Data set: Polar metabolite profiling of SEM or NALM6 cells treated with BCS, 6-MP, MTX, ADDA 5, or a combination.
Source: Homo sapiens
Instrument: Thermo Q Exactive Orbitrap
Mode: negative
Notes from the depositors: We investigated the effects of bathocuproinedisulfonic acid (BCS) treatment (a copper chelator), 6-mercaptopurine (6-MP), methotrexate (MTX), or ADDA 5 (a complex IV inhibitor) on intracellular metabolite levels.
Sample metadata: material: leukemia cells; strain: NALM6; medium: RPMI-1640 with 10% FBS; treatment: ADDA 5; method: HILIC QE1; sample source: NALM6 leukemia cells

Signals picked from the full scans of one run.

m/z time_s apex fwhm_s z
277.944 540 2.0e6 3 -
375.038 540 2.0e6 4 -
458.041 540 2.0e6 3 1
363.038 540 1.8e6 3 1
413.067 540 1.5e6 3 1
335.017 540 1.5e6 3 1
165.060 540 1.4e6 14 -
531.987 540 1.4e6 3 1
320.063 540 1.3e6 4 -
407.028 540 1.3e6 3 -
337.042 540 1.3e6 3 -
122.025 540 1.2e6 16 -
379.033 540 1.2e6 3 -
248.969 540 1.2e6 3 -
377.018 540 1.2e6 3 1
249.062 540 1.1e6 3 -
255.233 540 1.1e6 7 1
365.054 540 1.0e6 3 -
129.030 540 1.0e6 14 -
366.971 540 1.0e6 6 -
381.049 540 9.8e5 3 -
369.004 540 9.7e5 3 -
502.982 540 9.2e5 3 -
443.015 540 8.8e5 3 -
319.031 540 8.7e5 3 -
586.993 540 8.6e5 3 -
144.030 540 8.4e5 19 -
429.060 540 7.9e5 3 -
534.960 540 7.7e5 4 -
420.072 540 7.6e5 3 -
160.041 540 7.5e5 18 -
321.047 540 7.4e5 4 -
335.044 540 7.4e5 4 -
141.019 540 7.2e5 19 -
157.014 540 7.0e5 16 -
213.002 540 7.0e5 11 -
393.050 540 6.9e5 5 1
426.955 540 6.7e5 3 -
364.992 540 6.6e5 4 -
323.063 540 6.3e5 4 -
364.070 540 6.3e5 3 1
347.043 540 6.2e5 3 -
599.021 540 6.2e5 4 -
563.950 540 6.2e5 4 -
276.988 540 6.2e5 4 -
267.073 540 6.1e5 3 -
426.939 540 6.0e5 3 -
607.940 540 5.8e5 4 -
457.057 540 5.7e5 3 1
374.086 540 5.6e5 3 -
293.176 540 5.5e5 4 1
199.025 540 5.5e5 8 -
248.078 540 5.4e5 4 -
397.043 540 5.3e5 3 -
212.075 540 5.2e5 18 -
406.032 540 5.2e5 3 -
175.017 540 5.2e5 6 -
265.057 540 5.2e5 4 -
189.052 540 5.0e5 11 -
154.981 540 4.9e5 6 -
166.054 540 4.8e5 6 -
185.987 540 4.8e5 14 -
172.958 540 4.7e5 16 -
294.083 540 4.5e5 3 -
261.062 540 4.4e5 4 -
316.066 540 4.4e5 4 -
359.063 540 4.4e5 3 -
350.976 540 4.3e5 3 -
263.041 540 4.1e5 4 -
333.028 540 4.1e5 3 -
306.986 543 5.9e6 3 -
126.020 543 2.1e6 16 -
274.057 543 1.8e6 3 -
339.058 543 1.5e6 10 -
335.017 543 1.2e6 5 -
152.981 543 1.1e6 14 -
425.039 543 1.0e6 3 -
166.015 543 1.0e6 19 -
281.028 543 8.9e5 3 -
265.057 543 8.9e5 3 -
259.985 543 7.9e5 3 -
566.114 543 7.7e5 3 -
377.018 543 7.5e5 3 -
379.034 543 7.3e5 3 -
382.966 543 7.2e5 3 -
113.025 543 6.5e5 18 -
319.031 543 6.4e5 3 -
531.988 543 6.4e5 4 -
98.025 543 6.3e5 18 -
369.004 543 6.0e5 3 -
382.081 543 4.8e5 8 -
318.095 543 4.7e5 9 -
267.073 543 4.6e5 5 -
167.005 543 4.6e5 16 -
335.063 543 4.5e5 4 -
193.024 545 3.2e6 11 -
384.051 545 3.1e6 4 1
119.035 545 2.9e6 16 -
130.999 545 2.6e6 11 -
337.042 545 1.6e6 4 1
